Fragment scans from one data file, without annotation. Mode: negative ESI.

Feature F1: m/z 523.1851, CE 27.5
<peaks>
> 59.0126/8.7
> 61.9872/4.5
> 71.0126/10.6
> 75.0076/7.0
> 78.9848/4.6
> 79.9562/7.4
> 80.9641/42.9
> 85.0284/6.6
> 94.9797/10.1
> 101.0234/5.5
> 108.0208/17.6
> 109.0287/9.1
> 125.0237/5.3
> 134.9750/3.7
> 135.0292/4.3
> 135.0445/3.9
> 152.0109/14.1
> 152.9859/3.9
> 153.0186/6.1
> 164.9856/8.7
> 225.0073/12.3
> 523.1853/100.0
</peaks>

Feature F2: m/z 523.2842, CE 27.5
<peaks>
> 59.0125/27.4
> 61.9871/7.0
> 71.0124/6.7
> 79.9561/13.8
> 80.9642/10.8
> 96.9592/14.8
> 125.0237/7.3
> 166.8876/6.5
> 487.3079/37.9
> 523.2811/100.0
</peaks>

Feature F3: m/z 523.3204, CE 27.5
<peaks>
> 71.0744/13.8
> 280.0778/4.5
> 474.1735/5.0
> 487.3444/100.0
> 488.3446/15.2
> 497.0724/5.8
</peaks>

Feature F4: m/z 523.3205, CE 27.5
<peaks>
> 61.9869/5.8
> 75.0967/4.1
> 171.1023/5.8
> 274.0870/4.0
> 369.2542/4.8
> 523.3208/100.0
</peaks>

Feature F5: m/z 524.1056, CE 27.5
<peaks>
> 59.0126/4.0
> 61.9871/100.0
> 135.0291/5.7
> 243.0301/4.5
> 271.0252/4.9
> 314.0437/8.7
> 315.0507/4.5
> 345.1706/4.1
> 461.1096/16.6
</peaks>

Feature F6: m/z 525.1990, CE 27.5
<peaks>
> 75.0076/32.4
> 109.0286/30.5
> 133.0288/14.4
> 134.0367/47.3
> 135.0292/100.0
> 137.0238/46.5
> 151.0396/15.0
> 187.0396/18.5
> 211.1339/61.9
> 225.1496/37.8
> 269.1401/24.6
> 299.1660/27.6
> 309.1500/31.9
> 317.1765/12.8
> 327.1608/71.8
> 345.1712/98.6
> 346.1749/10.8
> 371.1511/30.5
> 387.1667/23.4
> 407.1716/25.1
> 507.1878/14.7
> 525.1964/52.6
</peaks>

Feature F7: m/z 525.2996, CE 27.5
<peaks>
> 59.0126/27.3
> 61.9872/10.3
> 69.0334/4.2
> 71.0129/4.7
> 73.0286/2.9
> 75.0078/6.2
> 83.0498/2.6
> 85.0286/3.7
> 97.0650/3.2
> 101.0237/4.4
> 111.0816/3.1
> 135.0291/14.9
> 179.1083/6.6
> 197.1179/16.9
> 209.1181/13.9
> 225.1142/3.5
> 289.1827/6.2
> 291.1972/3.4
> 292.1497/2.7
> 309.2093/4.3
> 463.0922/3.2
> 525.3012/100.0
</peaks>

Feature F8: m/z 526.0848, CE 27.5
<peaks>
> 61.9871/6.4
> 151.0031/9.1
> 178.9978/4.2
> 243.0301/5.3
> 255.0301/16.0
> 271.0254/35.5
> 272.0291/4.0
> 300.0280/71.4
> 301.0353/35.2
> 463.0893/100.0
> 464.0919/10.5
</peaks>

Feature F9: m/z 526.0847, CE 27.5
<peaks>
> 151.0032/7.0
> 178.9982/6.6
> 214.0270/5.3
> 242.0219/4.3
> 259.0246/4.5
> 270.0177/4.9
> 271.0252/29.9
> 287.0201/18.4
> 316.0229/75.5
> 317.0295/18.4
> 463.0891/100.0
> 464.0919/12.8
</peaks>

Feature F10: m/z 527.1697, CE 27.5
<peaks>
> 59.0127/13.6
> 61.9872/100.0
> 71.0126/12.0
> 73.0284/4.8
> 80.9640/6.5
> 85.0285/5.1
> 101.0233/7.7
> 125.0235/4.6
> 151.0030/5.4
> 152.0112/6.6
> 167.0347/9.1
> 225.0593/9.5
> 297.1244/5.1
> 321.1927/7.2
> 467.2513/14.1
> 491.1928/4.6
</peaks>

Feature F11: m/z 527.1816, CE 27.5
<peaks>
> 71.0127/6.5
> 78.9848/5.1
> 79.9563/8.7
> 80.9641/56.6
> 85.0285/2.8
> 87.0077/2.3
> 94.9798/14.0
> 101.0235/3.1
> 106.9799/2.5
> 122.9750/5.2
> 125.0238/4.1
> 134.9750/4.7
> 148.9909/5.9
> 152.9857/7.1
> 164.9858/11.3
> 182.9964/2.4
> 206.9967/3.1
> 209.1184/3.4
> 225.0074/19.0
> 243.0178/2.3
> 299.0442/3.2
> 527.1815/100.0
</peaks>

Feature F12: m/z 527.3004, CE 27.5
<peaks>
> 51.0264/24.5
> 59.0127/48.3
> 78.9575/33.7
> 80.9642/51.5
> 110.0450/34.3
> 235.0942/75.3
> 272.1790/31.3
> 307.7755/31.8
> 319.6929/36.8
> 439.3244/100.0
> 469.3336/35.5
> 497.2774/46.7
</peaks>

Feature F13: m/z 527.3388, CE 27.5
<peaks>
> 59.0126/100.0
> 71.0127/9.0
> 75.0076/9.1
> 85.0284/10.1
> 99.0079/4.7
> 113.0235/14.3
> 277.2177/23.2
</peaks>

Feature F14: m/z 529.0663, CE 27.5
<peaks>
> 96.9591/100.0
</peaks>

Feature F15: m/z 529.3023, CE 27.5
<peaks>
> 59.0126/22.4
> 71.0126/7.2
> 89.0233/5.6
> 101.0235/9.0
> 121.1014/8.2
> 171.1022/25.6
> 195.1388/6.0
> 223.1340/4.2
> 253.0932/35.1
> 275.2020/28.5
> 293.2127/100.0
> 294.2162/10.9
</peaks>

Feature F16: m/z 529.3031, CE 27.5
<peaks>
> 59.0126/20.2
> 71.0127/18.1
> 72.9920/5.0
> 75.0076/17.2
> 85.0284/21.1
> 87.0077/7.6
> 89.0235/4.1
> 95.0130/4.9
> 99.0079/7.6
> 103.0026/3.5
> 113.0235/29.7
> 117.0185/2.8
> 175.0240/4.2
> 249.0620/6.3
> 267.0720/6.1
> 279.2334/62.3
> 280.2371/5.4
> 529.3027/100.0
</peaks>

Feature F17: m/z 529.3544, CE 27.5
<peaks>
> 59.0126/100.0
</peaks>

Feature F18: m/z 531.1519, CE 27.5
<peaks>
> 59.0127/28.1
> 71.0127/10.1
> 83.0127/13.4
> 89.0234/13.3
> 107.0130/17.0
> 124.0160/9.6
> 125.0238/38.4
> 137.0239/17.2
> 151.0032/59.5
> 152.0110/25.1
> 164.0109/9.5
> 178.9983/50.8
> 179.0343/20.3
> 295.0984/19.0
> 313.1089/26.6
> 323.0928/19.0
> 341.1038/100.0
> 342.1072/10.4
> 355.0833/17.1
> 367.0830/23.5
> 385.0931/16.9
> 531.1526/79.7
</peaks>

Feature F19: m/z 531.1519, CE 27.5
<peaks>
> 59.0127/18.1
> 61.9872/4.5
> 71.0126/6.8
> 96.9591/51.2
> 101.0236/3.8
> 119.0496/4.1
> 125.0237/7.4
> 151.0032/7.5
> 152.0111/5.0
> 163.0393/4.4
> 178.9982/4.6
> 211.0399/15.4
> 239.0350/15.9
> 251.1144/3.3
> 268.0385/10.4
> 269.0458/16.9
> 283.0616/3.3
> 311.0930/3.3
> 312.1004/4.6
> 384.0859/21.7
> 385.0918/8.0
> 531.1516/100.0
</peaks>

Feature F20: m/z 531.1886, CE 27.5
<peaks>
> 59.0126/10.9
> 71.0127/4.7
> 119.0494/100.0
> 163.0395/83.3
</peaks>

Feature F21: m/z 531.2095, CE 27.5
<peaks>
> 59.0126/100.0
> 69.0334/7.4
> 71.0127/53.5
> 72.9920/7.1
> 73.0284/20.0
> 85.0285/21.2
> 89.0234/32.6
> 97.0285/8.6
> 101.0235/40.5
> 103.0391/34.4
> 113.0235/5.4
> 119.0342/16.9
> 125.0237/39.7
> 145.0501/6.9
> 148.0524/35.4
> 163.0607/35.8
> 163.0759/14.4
> 239.0351/5.9
> 247.0826/9.9
> 269.0456/6.4
> 307.1042/31.1
> 384.0858/8.2
</peaks>

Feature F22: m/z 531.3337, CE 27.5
<peaks>
> 59.0126/4.3
> 483.3137/0.6
> 513.3210/0.7
> 531.3334/100.0
</peaks>

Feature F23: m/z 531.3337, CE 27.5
<peaks>
> 59.0126/47.1
> 371.2601/3.5
> 377.2853/4.6
> 393.3185/1.9
> 469.3345/3.6
> 531.3340/100.0
</peaks>

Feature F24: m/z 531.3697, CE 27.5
<peaks>
> 59.0126/100.0
</peaks>

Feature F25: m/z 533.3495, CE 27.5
<peaks>
> 59.0126/100.0
</peaks>

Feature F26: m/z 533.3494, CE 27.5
<peaks>
> 59.0126/100.0
</peaks>

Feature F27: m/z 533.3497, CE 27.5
<peaks>
> 59.0126/100.0
> 473.3284/8.0
</peaks>

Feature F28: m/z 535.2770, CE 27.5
<peaks>
> 59.0126/100.0
> 71.0127/30.2
> 73.0283/29.9
> 83.0127/9.8
> 85.0284/5.8
> 89.0233/18.1
> 99.0078/4.4
> 101.0234/38.8
> 113.0235/15.0
> 119.0341/6.3
> 125.0238/8.1
> 131.0341/5.8
> 143.0343/5.0
> 149.0450/14.0
> 161.0451/15.9
> 192.9963/6.7
> 221.0663/6.6
> 319.0288/4.3
</peaks>

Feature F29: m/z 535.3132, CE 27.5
<peaks>
> 59.0126/62.4
> 71.0127/10.4
> 73.0283/3.1
> 85.0284/5.2
> 89.0233/3.9
> 101.0234/8.3
> 113.0236/3.9
> 122.0365/2.7
> 123.0444/4.3
> 151.0393/3.8
> 171.1023/2.6
> 355.2496/3.4
> 373.2600/10.7
> 475.3449/22.3
> 476.3481/2.8
> 535.3137/100.0
</peaks>

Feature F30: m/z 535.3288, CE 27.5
<peaks>
> 59.0126/100.0
> 78.9579/5.6
> 152.9953/9.9
> 425.2704/5.9
> 457.2978/5.8
> 475.3072/74.8
> 476.3109/11.9
</peaks>

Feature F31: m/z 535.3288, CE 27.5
<peaks>
> 59.0126/22.2
> 61.9872/17.5
> 71.0491/12.4
> 135.0293/4.2
> 373.2519/4.1
> 389.2854/7.6
> 407.2984/4.3
> 455.3174/26.5
> 483.3142/6.1
> 489.3228/6.5
> 501.3235/100.0
> 502.3275/15.1
> 517.3182/22.2
> 535.3331/24.4
</peaks>

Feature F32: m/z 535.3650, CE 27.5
<peaks>
> 59.0126/100.0
</peaks>

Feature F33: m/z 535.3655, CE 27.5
<peaks>
> 59.0126/100.0
</peaks>

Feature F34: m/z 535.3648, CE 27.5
<peaks>
> 59.0126/100.0
> 78.9581/4.0
> 152.9952/5.6
> 475.3445/5.2
> 499.3067/4.0
</peaks>

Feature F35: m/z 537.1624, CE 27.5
<peaks>
> 59.0126/8.3
> 71.0127/7.9
> 89.0234/11.6
> 93.0335/33.4
> 125.0236/10.7
> 137.0237/100.0
> 168.0059/4.4
> 199.0761/5.7
> 233.0665/4.3
> 243.0664/23.6
> 293.0883/4.5
> 537.1606/8.8
</peaks>

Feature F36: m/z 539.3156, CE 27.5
<peaks>
> 54.9719/1.0
> 59.0126/1.9
> 61.9870/3.1
> 86.0446/1.1
> 97.9436/1.0
> 299.0893/1.1
> 396.1902/1.2
> 501.3237/1.9
> 539.3156/100.0
</peaks>

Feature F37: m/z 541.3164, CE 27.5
<peaks>
> 57.0334/7.3
> 59.0126/61.2
> 61.9871/24.5
> 71.0127/22.3
> 72.9921/3.7
> 73.0285/6.4
> 75.0076/3.8
> 85.0285/8.1
> 87.0076/5.8
> 89.0235/10.5
> 96.9594/8.2
> 101.0235/13.3
> 113.0237/6.3
> 119.0346/3.9
> 125.0237/7.2
> 135.0288/17.5
> 151.0032/4.0
> 344.2537/9.8
> 481.2859/11.3
> 499.2960/6.6
> 505.3389/9.8
> 541.3178/100.0
</peaks>

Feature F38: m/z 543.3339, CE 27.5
<peaks>
> 59.0126/100.0
</peaks>

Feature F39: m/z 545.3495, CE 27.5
<peaks>
> 59.0126/100.0
</peaks>

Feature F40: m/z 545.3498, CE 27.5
<peaks>
> 59.0126/100.0
> 485.3283/15.4
</peaks>

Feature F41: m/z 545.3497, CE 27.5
<peaks>
> 59.0126/100.0
</peaks>

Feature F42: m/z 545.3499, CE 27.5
<peaks>
> 59.0126/100.0
</peaks>

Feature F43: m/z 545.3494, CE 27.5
<peaks>
> 59.0126/100.0
> 61.9871/4.0
> 96.9590/5.2
> 455.3170/6.2
> 485.3278/14.9
</peaks>

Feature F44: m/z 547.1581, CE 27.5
<peaks>
> 59.0126/14.4
> 71.0127/19.1
> 83.0127/5.5
> 87.0077/29.5
> 96.9591/46.1
> 111.0078/7.7
> 113.0237/4.2
> 115.0028/61.2
> 139.0029/15.9
> 157.0136/27.6
> 175.0243/100.0
> 295.1094/6.6
> 327.1357/4.7
> 371.1246/9.0
> 429.1315/4.6
> 467.1492/5.2
> 485.1581/12.6
</peaks>

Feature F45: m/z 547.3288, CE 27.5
<peaks>
> 59.0126/100.0
> 61.9872/14.4
> 311.2234/4.3
> 423.2543/5.5
> 427.2856/5.0
> 439.2861/62.8
> 440.2886/9.0
> 457.2967/54.0
> 458.3001/8.6
> 487.3083/4.1
</peaks>

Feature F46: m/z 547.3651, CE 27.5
<peaks>
> 59.0126/100.0
</peaks>

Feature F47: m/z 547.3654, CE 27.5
<peaks>
> 59.0126/100.0
> 547.3652/6.8
</peaks>

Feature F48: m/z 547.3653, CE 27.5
<peaks>
> 59.0126/100.0
> 547.3627/4.4
</peaks>

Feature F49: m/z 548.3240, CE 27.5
<peaks>
> 59.0126/44.7
> 60.0160/6.4
> 61.0169/6.2
> 61.9872/100.0
</peaks>

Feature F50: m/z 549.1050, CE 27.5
<peaks>
> 59.0126/6.5
> 121.0287/100.0
> 165.0188/53.9
> 549.1049/30.8
</peaks>

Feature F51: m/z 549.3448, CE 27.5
<peaks>
> 59.0126/100.0
> 489.3254/5.8
</peaks>

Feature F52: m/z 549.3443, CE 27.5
<peaks>
> 59.0126/100.0
> 61.9871/10.6
</peaks>

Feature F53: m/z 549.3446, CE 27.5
<peaks>
> 59.0126/95.3
> 405.2821/5.5
> 423.2912/19.6
> 441.3018/21.2
> 489.3232/100.0
> 490.3265/15.8
</peaks>

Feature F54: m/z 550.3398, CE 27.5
<peaks>
> 59.0126/5.8
> 61.9871/100.0
</peaks>

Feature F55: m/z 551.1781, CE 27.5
<peaks>
> 59.0126/65.2
> 69.0334/30.1
> 71.0127/40.5
> 73.0283/17.4
> 85.0284/18.9
> 89.0234/24.7
> 97.0285/23.1
> 101.0234/32.9
> 103.0391/25.9
> 107.0129/14.6
> 108.0207/50.9
> 109.0288/13.4
> 119.0342/11.7
> 125.0236/58.8
> 135.0080/46.2
> 152.0109/100.0
> 153.0189/12.4
> 163.0607/15.1
> 243.0664/52.1
> 247.0824/8.3
> 443.1201/67.5
> 444.1242/7.7
</peaks>

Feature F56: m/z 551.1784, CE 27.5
<peaks>
> 59.0126/6.7
> 91.0178/11.0
> 108.0207/14.3
> 123.0079/4.9
> 135.0080/12.4
> 137.0237/4.2
> 152.0108/14.9
> 243.0664/100.0
> 244.0698/6.7
> 551.1759/8.1
</peaks>

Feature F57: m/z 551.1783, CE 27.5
<peaks>
> 59.0126/5.2
> 71.0127/4.0
> 107.0493/6.9
> 109.0286/7.3
> 151.0395/100.0
> 152.0430/4.1
> 257.0823/42.7
> 551.1785/48.4
</peaks>

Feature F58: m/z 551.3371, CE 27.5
<peaks>
> 469.3330/100.0
> 470.3358/16.9
> 551.3364/73.5
</peaks>

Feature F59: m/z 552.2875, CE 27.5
<peaks>
> 59.0127/23.0
> 61.9871/5.0
> 78.9580/34.9
> 152.9955/5.5
> 168.0424/5.6
> 224.0696/11.8
> 242.0797/4.3
> 253.2176/97.3
> 254.2209/6.9
> 277.2179/100.0
> 278.2213/8.8
> 478.2952/33.1
> 502.2953/89.6
> 503.2992/14.1
</peaks>

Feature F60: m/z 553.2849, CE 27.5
<peaks>
> 79.9562/3.9
> 95.9512/2.8
> 96.9591/5.3
> 251.0600/1.1
> 319.1227/1.7
> 413.2012/0.7
> 439.1791/1.6
> 517.3181/0.6
> 523.2370/1.2
> 553.2851/100.0
</peaks>
